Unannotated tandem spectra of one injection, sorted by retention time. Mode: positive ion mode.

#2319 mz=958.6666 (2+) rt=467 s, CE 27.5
mz,intensity
537.2554,4
401.6626,4
331.1802,4
310.2824,18
309.2796,100
211.3673,3
177.1127,3
152.4091,2
144.8596,2
133.0860,12

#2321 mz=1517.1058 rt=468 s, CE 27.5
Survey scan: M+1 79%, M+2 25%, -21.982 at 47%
mz,intensity
1176.4580,46
853.1842,41
652.4636,90
645.4849,87
600.7559,44
528.4747,100
384.4010,43
300.9535,40
266.3706,44
146.9826,67

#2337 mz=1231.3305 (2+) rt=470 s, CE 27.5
mz,intensity
1761.7059,13
1482.7375,12
1196.2872,12
1014.9564,12
828.5537,43
770.4876,25
769.4760,45
646.4964,25
645.4877,100
619.4803,12

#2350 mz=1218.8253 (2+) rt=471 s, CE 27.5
mz,intensity
828.5574,18
792.3251,20
769.4848,38
646.4924,31
645.4869,100
619.4744,50
595.4688,17
484.8863,16
426.0894,15
226.9573,15

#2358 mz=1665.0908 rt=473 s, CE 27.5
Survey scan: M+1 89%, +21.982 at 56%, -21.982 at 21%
mz,intensity
806.5745,5
762.8021,3
746.4872,5
623.4980,4
622.4910,7
621.4900,7
600.5162,3
184.0739,100
146.9817,9
124.9997,4

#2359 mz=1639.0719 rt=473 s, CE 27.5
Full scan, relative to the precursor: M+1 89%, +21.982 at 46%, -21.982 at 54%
mz,intensity
1243.8108,5
684.8336,5
625.0325,4
618.9127,4
596.4794,8
595.4708,8
286.9897,4
184.0740,100
146.9821,6
125.0001,4

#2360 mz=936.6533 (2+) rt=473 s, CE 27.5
mz,intensity
1687.5469,6
1067.0908,6
672.7817,5
417.5462,5
309.2800,100
248.3878,4
191.0997,4
189.0208,4
161.6317,4
133.0860,12

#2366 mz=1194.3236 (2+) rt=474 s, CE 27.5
mz,intensity
1418.9240,29
828.5381,28
804.5558,38
778.5429,32
769.4803,29
745.4808,58
645.4897,77
621.4884,100
619.4733,72
595.4709,48

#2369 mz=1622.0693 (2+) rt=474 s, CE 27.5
mz,intensity
804.5543,94
743.1445,92
579.9044,100
551.0454,83
382.3213,80
270.4025,73
250.6447,67

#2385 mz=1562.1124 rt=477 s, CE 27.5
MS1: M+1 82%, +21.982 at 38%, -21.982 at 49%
mz,intensity
782.5736,2
780.5609,2
622.4919,3
621.4919,3
596.4784,2
595.4763,3
198.0900,3
184.0740,100
146.9826,5
124.9999,3

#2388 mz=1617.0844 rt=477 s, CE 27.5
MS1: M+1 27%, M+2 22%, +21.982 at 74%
mz,intensity
922.2170,11
727.8759,10
652.9422,13
621.4885,17
416.0998,9
343.8336,9
185.0772,14
184.0741,100
146.9813,15
120.2378,7

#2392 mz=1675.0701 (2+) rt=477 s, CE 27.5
mz,intensity
2267.9604,33
1302.3961,30
987.6192,28
804.5487,100
745.4788,58
622.4838,32
621.4916,76
578.0911,24
460.3943,24
420.5075,27

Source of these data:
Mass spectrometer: Thermo Q Exactive Orbitrap
Run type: pooled QC
This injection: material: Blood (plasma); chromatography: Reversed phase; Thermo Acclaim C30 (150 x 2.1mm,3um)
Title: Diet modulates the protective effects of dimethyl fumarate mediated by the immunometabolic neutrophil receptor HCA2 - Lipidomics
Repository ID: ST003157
